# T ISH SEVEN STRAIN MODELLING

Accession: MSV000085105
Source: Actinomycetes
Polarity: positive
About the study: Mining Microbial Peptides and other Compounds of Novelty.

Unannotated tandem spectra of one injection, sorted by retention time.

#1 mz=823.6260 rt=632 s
149.135 8
161.114 9
200.101 8
226.964 9
255.228 18
283.261 17
303.225 20
309.278 24
310.278 22
311.288 30
323.162 9
437.775 9
478.334 8
567.385 16
567.463 9
763.454 10
821.632 8
823.626 999

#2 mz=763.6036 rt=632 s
142.938 316
158.962 30
283.270 30
284.259 26
311.313 30
317.179 28
331.185 27
362.265 31
367.206 30
480.331 27
617.513 37
635.532 32
644.546 28
645.545 39
695.590 26
760.569 26
761.583 123
763.602 999

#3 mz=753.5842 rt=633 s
139.071 11
141.120 9
144.923 7
158.963 7
255.230 13
256.234 10
277.113 8
283.275 11
284.260 14
309.279 11
311.288 9
339.304 7
401.358 7
435.326 7
525.373 15
586.572 7
615.433 7
753.584 999

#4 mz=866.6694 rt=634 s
143.110 55
184.095 45
190.904 44
224.092 43
253.198 57
255.222 61
283.259 126
284.269 46
309.274 64
311.186 52
321.235 45
330.172 43
337.232 44
555.368 46
577.343 43
613.335 44
627.424 57
866.666 999

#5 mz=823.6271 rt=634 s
164.918 14
177.117 14
229.121 12
255.227 31
283.255 16
288.155 13
301.135 12
309.279 35
310.286 16
311.300 18
313.169 13
387.203 13
422.225 12
473.273 11
752.474 15
785.596 14
821.520 17
823.624 999

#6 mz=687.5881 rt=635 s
126.097 16
219.055 17
267.099 17
271.097 18
283.264 51
309.282 15
311.280 19
342.065 15
383.238 14
433.285 17
569.386 16
589.515 17
616.503 23
629.025 14
648.036 14
669.041 18
685.433 47
687.589 999

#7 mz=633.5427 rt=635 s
161.013 80
171.119 72
195.170 52
222.004 73
240.159 55
255.220 52
257.163 62
274.002 61
283.262 82
288.148 50
327.240 63
338.340 53
426.226 55
515.344 53
573.523 52
631.436 134
631.531 407
633.543 999

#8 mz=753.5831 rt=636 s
255.221 7
256.237 5
283.267 8
589.488 6
615.490 7
749.626 6
751.607 10
753.583 999

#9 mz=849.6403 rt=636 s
142.942 22
148.980 21
203.072 16
226.949 37
281.246 66
283.258 22
309.278 54
310.284 63
312.302 27
318.162 17
355.160 24
410.259 19
463.304 17
482.359 19
567.384 18
793.601 16
847.684 27
849.642 999

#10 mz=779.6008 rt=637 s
111.044 7
171.065 8
230.078 6
239.153 7
255.234 8
256.238 14
281.247 8
283.265 11
303.239 10
309.282 22
310.279 16
312.305 7
368.214 7
615.493 5
641.487 6
647.551 7
777.588 5
779.602 999

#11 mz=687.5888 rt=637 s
123.080 15
127.079 18
231.173 15
283.260 16
291.159 20
309.233 18
309.281 30
310.277 17
319.161 17
348.891 15
419.266 20
515.289 17
517.470 16
551.037 18
607.895 18
631.565 15
685.438 35
687.590 999

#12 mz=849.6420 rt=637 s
147.115 24
170.957 21
237.126 26
283.259 69
310.288 61
311.291 27
343.218 20
540.351 19
565.267 20
590.320 20
664.622 22
665.627 20
764.656 20
783.549 21
805.330 23
847.610 24
848.097 29
849.642 999

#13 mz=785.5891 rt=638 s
124.089 144
174.932 58
177.166 85
201.114 58
213.038 60
309.274 113
311.296 92
312.296 78
529.312 60
574.928 57
643.522 101
644.531 123
645.537 102
647.558 60
781.602 478
782.607 124
783.605 57
785.589 999

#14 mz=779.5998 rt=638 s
184.886 6
256.233 11
282.258 7
283.265 8
284.271 9
303.236 18
309.282 14
310.287 7
322.247 5
381.186 6
563.365 6
629.467 5
647.561 6
777.584 5
779.601 999

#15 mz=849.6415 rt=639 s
121.105 40
142.937 29
160.039 29
187.092 36
208.028 40
248.098 28
262.252 31
283.263 99
284.272 30
285.129 53
291.097 28
300.275 31
309.296 34
310.280 32
311.297 103
374.175 29
525.346 28
849.644 999

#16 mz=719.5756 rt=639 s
129.990 55
163.054 53
164.930 45
183.087 45
195.117 51
261.218 44
283.263 133
284.264 58
309.277 90
352.223 53
370.350 43
411.378 40
435.320 43
601.519 71
621.472 44
647.565 55
717.559 127
719.581 999

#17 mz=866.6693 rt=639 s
142.940 54
158.963 54
176.065 69
213.111 63
244.052 51
283.256 45
285.271 42
285.966 55
305.127 43
307.253 45
309.269 76
349.120 67
406.239 55
412.371 42
661.378 60
662.540 46
727.489 50
866.670 999

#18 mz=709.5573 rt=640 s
256.238 5
709.557 999

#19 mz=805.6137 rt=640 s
121.067 17
132.090 21
164.924 18
241.113 18
269.994 16
281.254 23
283.258 36
307.208 18
309.270 22
310.290 40
311.291 28
312.290 17
362.980 19
373.177 17
423.270 16
435.314 17
545.367 17
805.615 999

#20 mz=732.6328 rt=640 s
167.090 138
195.125 178
253.217 136
255.236 999
256.238 298
283.264 768
284.265 148
297.284 353
307.273 150
309.278 840
310.279 152
311.305 295
312.300 196
339.326 212
345.026 134
505.365 173
636.053 148
732.639 628

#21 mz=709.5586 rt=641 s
283.269 6
495.264 8
551.327 10
707.578 6
709.558 999

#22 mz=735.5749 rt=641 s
111.116 7
142.939 38
160.946 7
256.239 10
283.270 20
297.277 10
309.280 16
311.290 13
312.304 10
339.155 6
388.215 6
597.007 6
617.507 6
692.591 6
732.623 15
733.555 8
733.594 13
735.575 999

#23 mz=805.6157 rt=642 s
131.083 24
142.938 74
176.066 30
185.040 32
195.100 24
256.227 22
281.239 21
282.250 27
283.256 71
309.282 30
310.280 26
311.292 44
395.209 32
429.220 24
490.971 22
603.582 23
801.616 24
805.616 999

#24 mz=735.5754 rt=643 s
255.229 6
311.297 8
733.576 7
733.620 8
735.577 999

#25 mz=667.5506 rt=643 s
97.096 31
107.087 37
183.101 29
254.084 32
267.086 29
267.270 37
273.979 29
284.263 37
309.278 105
359.039 38
409.176 29
578.305 39
622.028 47
629.451 82
663.587 56
664.547 69
665.536 454
667.549 999

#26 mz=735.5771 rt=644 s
142.938 18
281.246 10
284.261 8
297.276 11
309.276 15
481.329 12
482.353 9
507.361 6
617.519 8
732.619 9
733.570 8
733.639 6
735.578 999

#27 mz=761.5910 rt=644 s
123.086 29
142.939 216
233.074 29
255.232 48
283.259 35
284.263 30
307.258 35
308.297 26
309.294 26
310.283 31
325.260 29
367.205 68
370.213 25
479.327 31
629.454 55
758.599 27
759.576 50
761.591 999

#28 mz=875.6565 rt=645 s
161.016 26
216.925 23
247.046 27
269.242 24
275.091 25
278.210 22
282.246 27
299.140 22
309.279 57
355.139 23
371.022 25
547.305 22
609.378 27
717.485 27
765.511 24
873.116 23
873.656 28
875.660 999

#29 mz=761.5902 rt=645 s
98.068 12
139.148 13
142.938 149
158.968 17
233.084 15
283.257 34
299.145 12
305.242 12
311.300 36
325.281 17
393.301 12
479.309 13
617.511 30
629.450 12
643.529 18
759.567 16
759.600 17
761.589 999

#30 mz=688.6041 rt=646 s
98.985 52
139.106 57
164.921 49
227.201 74
242.092 60
255.229 156
256.238 55
279.998 65
280.268 59
281.240 65
283.262 190
297.278 79
309.277 244
310.285 52
355.075 54
647.022 48
686.477 56
688.595 999

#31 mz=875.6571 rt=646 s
140.076 47
174.046 47
185.088 49
199.096 65
275.090 40
307.266 70
308.266 77
309.278 100
310.280 41
311.296 76
315.024 44
325.195 48
383.199 42
458.334 46
516.283 41
868.540 46
873.673 43
875.657 999

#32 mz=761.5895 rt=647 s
105.069 18
142.939 200
160.951 18
226.953 30
283.267 18
295.163 17
310.278 40
331.081 16
331.113 16
367.204 27
387.070 16
499.401 17
507.370 17
643.534 35
645.533 74
649.468 23
676.580 28
761.592 999

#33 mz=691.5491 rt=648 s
123.046 7
133.977 7
195.113 7
227.208 8
245.093 6
248.973 9
255.230 22
281.250 13
284.264 8
309.275 11
388.294 7
496.027 7
583.453 9
687.588 27
688.591 110
689.423 7
689.598 38
691.549 999

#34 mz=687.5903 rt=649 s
142.938 30
146.012 28
147.067 25
206.012 28
255.229 109
256.233 35
265.262 24
281.251 43
282.255 34
283.259 36
284.267 53
297.273 56
309.279 138
310.284 43
311.287 45
433.164 26
685.429 23
687.588 999

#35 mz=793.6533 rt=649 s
140.068 35
142.944 43
154.062 30
202.998 25
255.215 26
283.264 25
284.264 31
309.276 67
311.298 44
354.303 27
397.228 25
409.274 25
465.286 36
525.224 36
619.505 31
709.486 28
791.635 70
793.652 999

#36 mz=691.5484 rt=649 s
100.989 9
121.103 6
174.055 9
215.075 6
283.258 15
296.298 6
309.279 15
310.286 6
339.322 6
437.321 7
437.441 7
527.439 7
584.464 7
687.590 31
688.589 115
689.518 19
689.593 57
691.548 999

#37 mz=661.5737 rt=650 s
136.061 31
161.135 34
164.071 34
175.042 31
176.067 35
199.139 36
229.036 29
255.129 34
256.230 30
275.052 33
311.297 34
323.007 39
341.001 30
457.351 30
658.453 31
659.476 45
659.566 60
661.574 999

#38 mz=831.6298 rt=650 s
99.049 38
142.936 99
164.923 42
214.119 27
215.140 31
257.130 31
286.026 30
307.264 48
309.188 32
309.280 39
310.278 68
354.030 31
448.241 28
547.306 32
617.353 30
646.552 35
765.479 35
831.633 999

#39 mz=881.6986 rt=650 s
208.965 22
249.158 22
268.828 22
281.173 20
283.273 36
284.268 24
290.108 24
305.234 25
309.254 23
310.282 24
311.293 46
312.295 51
313.309 30
357.018 25
437.186 25
643.459 25
715.402 22
881.706 999

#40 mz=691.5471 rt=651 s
133.084 14
142.949 16
157.094 16
172.023 17
208.128 14
233.068 14
239.238 17
255.120 16
295.275 15
309.284 19
399.243 16
437.332 21
554.991 14
609.489 22
687.592 39
688.590 282
689.600 83
691.550 999

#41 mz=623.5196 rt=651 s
142.937 33
269.932 37
291.937 60
333.956 36
351.963 86
371.981 33
393.975 77
413.977 82
415.971 77
455.984 35
475.993 73
476.998 67
477.984 82
478.990 37
540.009 300
558.015 69
621.502 325
623.522 999

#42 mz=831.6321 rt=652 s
121.100 55
142.940 171
148.954 61
164.921 105
216.096 67
269.250 119
284.275 60
309.365 57
391.097 52
445.169 73
472.333 57
481.386 60
645.544 90
683.489 64
766.496 116
827.721 58
829.014 62
831.636 999

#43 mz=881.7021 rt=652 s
230.123 9
271.041 11
273.126 10
284.267 13
309.294 10
311.297 61
312.293 16
313.304 10
331.211 12
592.855 9
596.302 9
626.423 10
741.420 10
747.477 13
747.569 14
878.675 10
879.709 10
881.701 999

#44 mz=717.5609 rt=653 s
141.094 43
158.964 59
181.081 29
216.898 32
227.204 44
283.255 36
297.280 41
299.062 35
309.279 71
316.179 33
327.226 97
379.234 37
379.271 34
395.265 32
583.467 52
675.997 39
715.096 37
717.560 999

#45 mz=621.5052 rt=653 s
283.268 26
284.271 30
291.941 24
301.210 32
327.224 30
331.951 37
351.966 29
393.972 60
413.976 70
415.968 54
455.988 102
475.999 28
478.000 95
519.996 23
540.007 196
541.005 45
558.010 84
621.507 999

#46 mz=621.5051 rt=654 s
125.990 17
176.068 22
211.094 24
283.260 21
289.937 22
331.953 40
351.960 20
373.966 21
393.969 31
413.972 41
455.982 37
475.988 39
477.995 48
478.975 28
540.006 105
540.997 36
558.019 32
621.505 999

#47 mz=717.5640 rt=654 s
98.985 32
176.055 32
218.069 35
283.256 34
284.265 90
293.135 37
301.209 79
302.210 56
327.223 50
367.293 35
379.265 32
438.316 33
480.333 36
583.463 94
674.072 33
715.420 68
715.597 35
717.559 999

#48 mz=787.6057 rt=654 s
141.069 25
224.128 24
239.146 28
251.164 29
283.257 68
309.280 21
397.231 23
399.410 26
418.247 23
432.975 26
500.327 24
583.457 29
584.470 30
645.545 54
646.541 26
721.600 31
785.589 43
787.604 999

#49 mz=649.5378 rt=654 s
148.940 57
227.042 91
264.889 57
275.094 58
301.207 165
309.283 68
327.221 81
342.005 50
343.212 55
346.127 53
367.172 51
380.973 49
443.152 48
562.488 44
583.464 169
647.517 451
647.619 59
649.535 999

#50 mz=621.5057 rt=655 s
211.097 28
285.960 26
287.952 39
289.942 23
301.214 48
309.960 25
329.961 33
393.978 42
413.977 41
415.970 31
455.983 41
475.993 87
477.997 46
540.004 206
558.011 82
559.015 30
619.544 26
621.507 999

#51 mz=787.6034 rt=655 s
95.080 25
149.045 26
172.118 25
283.270 27
309.282 78
310.285 31
311.293 54
353.206 23
375.189 27
381.165 28
495.328 23
515.275 24
645.549 114
646.540 35
672.500 28
720.597 38
785.599 65
787.606 999

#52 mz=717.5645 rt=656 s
123.078 43
167.060 44
178.166 68
269.227 48
273.111 43
283.264 125
284.277 58
302.219 48
309.273 48
310.027 41
323.258 45
325.266 43
328.226 43
336.982 46
488.344 50
583.459 48
715.561 99
717.562 999

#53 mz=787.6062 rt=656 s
245.133 32
283.265 93
301.213 42
309.283 74
311.286 36
312.299 33
327.218 41
426.388 32
492.913 34
583.461 49
609.466 33
645.543 107
646.552 56
671.540 31
721.541 33
785.589 36
785.653 41
787.608 999

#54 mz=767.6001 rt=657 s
142.938 362
158.987 36
180.021 27
183.101 30
316.165 27
327.235 46
367.202 67
515.424 30
633.569 37
645.545 152
646.532 44
647.562 39
763.579 100
764.614 51
764.657 37
765.508 55
765.622 27
767.599 999

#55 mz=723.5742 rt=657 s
123.042 51
176.067 104
239.125 61
289.282 58
293.176 51
305.240 54
313.200 69
328.232 108
427.226 51
441.335 68
584.479 57
609.485 68
720.547 76
720.584 81
720.628 61
721.484 60
721.597 161
723.575 999

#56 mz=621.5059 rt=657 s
95.083 90
187.954 94
287.951 264
289.941 173
353.966 99
373.961 109
393.971 293
413.984 117
455.998 101
457.975 172
475.999 156
477.980 240
540.007 999
541.019 193
558.029 320
619.510 200
619.551 150
621.508 592

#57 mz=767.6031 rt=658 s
142.938 999
144.932 143
177.117 63
180.009 85
190.039 63
225.147 61
231.003 78
284.272 71
481.355 112
482.329 74
564.965 61
645.537 265
646.543 218
763.605 171
764.599 156
765.506 111
765.617 178
767.595 977

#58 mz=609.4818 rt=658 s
201.024 33
237.101 45
250.096 32
252.965 47
264.267 50
282.270 37
283.288 39
303.945 38
327.134 39
327.227 999
328.233 267
329.223 42
332.993 52
358.997 36
368.245 42
418.880 37
607.440 32
609.487 178

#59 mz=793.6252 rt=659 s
116.991 435
147.076 611
283.263 428
296.950 441
317.055 408
323.263 469
357.273 415
392.776 401
402.185 394
411.847 449
451.453 530
475.263 455
511.247 435
544.966 421
646.565 483
790.589 441
791.531 509
791.638 999

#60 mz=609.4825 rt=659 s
195.105 54
221.055 52
244.055 50
283.261 83
309.281 59
311.289 42
324.281 49
327.229 999
328.234 143
390.963 42
407.194 58
487.343 62
544.474 43
594.578 57
606.443 56
607.552 54
609.485 62

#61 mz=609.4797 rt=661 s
173.150 35
184.893 29
236.033 27
247.139 28
259.024 34
282.281 127
283.269 32
310.312 52
311.298 32
327.227 999
328.232 109
353.248 27
368.355 26
426.991 30
504.187 43
533.333 33
606.515 86
609.488 66

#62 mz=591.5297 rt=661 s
162.045 64
257.240 43
310.313 67
334.289 66
365.203 46
483.066 44
588.505 116
589.482 50
591.530 999

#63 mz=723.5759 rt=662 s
95.089 21
175.124 14
177.135 19
201.006 15
245.043 13
269.252 15
283.257 17
327.229 31
412.363 16
585.496 16
587.502 18
591.473 17
609.757 13
610.487 14
720.543 14
720.615 25
721.583 78
723.572 999

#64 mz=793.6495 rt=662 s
96.089 49
158.951 41
167.056 69
210.007 45
228.045 41
228.096 42
236.934 69
239.097 62
265.169 43
302.965 41
308.040 39
311.187 39
311.299 66
329.046 42
609.482 41
724.987 44
789.603 43
793.647 999

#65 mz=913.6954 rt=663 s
97.102 15
186.087 14
215.040 13
229.007 15
271.149 13
282.247 16
283.262 164
284.268 89
284.802 21
285.273 36
309.286 24
351.245 21
383.213 14
415.340 18
461.231 19
479.332 17
909.694 19
913.694 999

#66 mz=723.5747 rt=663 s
133.977 19
157.105 25
176.070 24
187.959 17
251.124 20
271.111 17
303.108 17
351.824 18
387.044 18
389.260 35
446.222 21
545.266 19
685.444 29
719.604 22
720.653 17
721.548 18
721.596 29
723.573 999

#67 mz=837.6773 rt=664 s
102.051 17
186.088 15
243.132 15
257.974 18
266.992 18
306.241 19
308.271 16
308.971 17
311.284 27
311.310 30
355.073 23
361.099 27
385.213 15
439.339 19
512.970 19
553.422 16
835.666 15
837.681 999

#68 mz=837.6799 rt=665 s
248.124 8
258.113 8
283.262 7
284.276 9
311.297 30
312.301 19
335.258 7
361.281 6
465.319 7
551.328 8
553.392 9
553.424 9
583.360 6
646.523 7
707.606 6
822.940 6
835.649 9
837.679 999

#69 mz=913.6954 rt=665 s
115.079 13
213.117 13
283.260 137
284.264 113
285.267 12
286.274 9
309.281 13
319.161 15
327.295 15
415.151 9
607.426 9
617.392 11
649.012 13
655.454 10
724.495 12
895.077 9
910.725 12
913.692 999

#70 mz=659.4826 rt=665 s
115.963 73
175.028 68
215.124 70
252.892 70
253.253 51
258.982 73
283.267 79
309.276 70
310.275 55
382.145 62
407.195 55
495.244 52
591.328 63
591.498 999
592.487 255
593.500 137
594.494 63
657.446 217

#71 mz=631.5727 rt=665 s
174.051 54
283.263 52
306.172 77
366.107 59
555.475 51
585.539 90
631.572 999

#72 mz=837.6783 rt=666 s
311.297 19
312.299 25
835.667 6
837.679 999

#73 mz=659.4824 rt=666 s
137.090 83
301.214 143
309.279 139
311.315 94
326.308 55
341.181 59
375.200 60
423.300 62
451.797 55
452.945 74
504.303 77
591.495 999
592.496 318
593.492 60
593.523 64
596.862 52
657.450 247
659.473 110

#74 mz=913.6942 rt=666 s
119.087 74
175.033 62
181.991 45
188.072 60
279.113 49
283.264 133
284.270 86
285.126 65
286.274 40
327.289 52
501.168 43
583.079 56
629.394 49
637.428 46
913.697 999
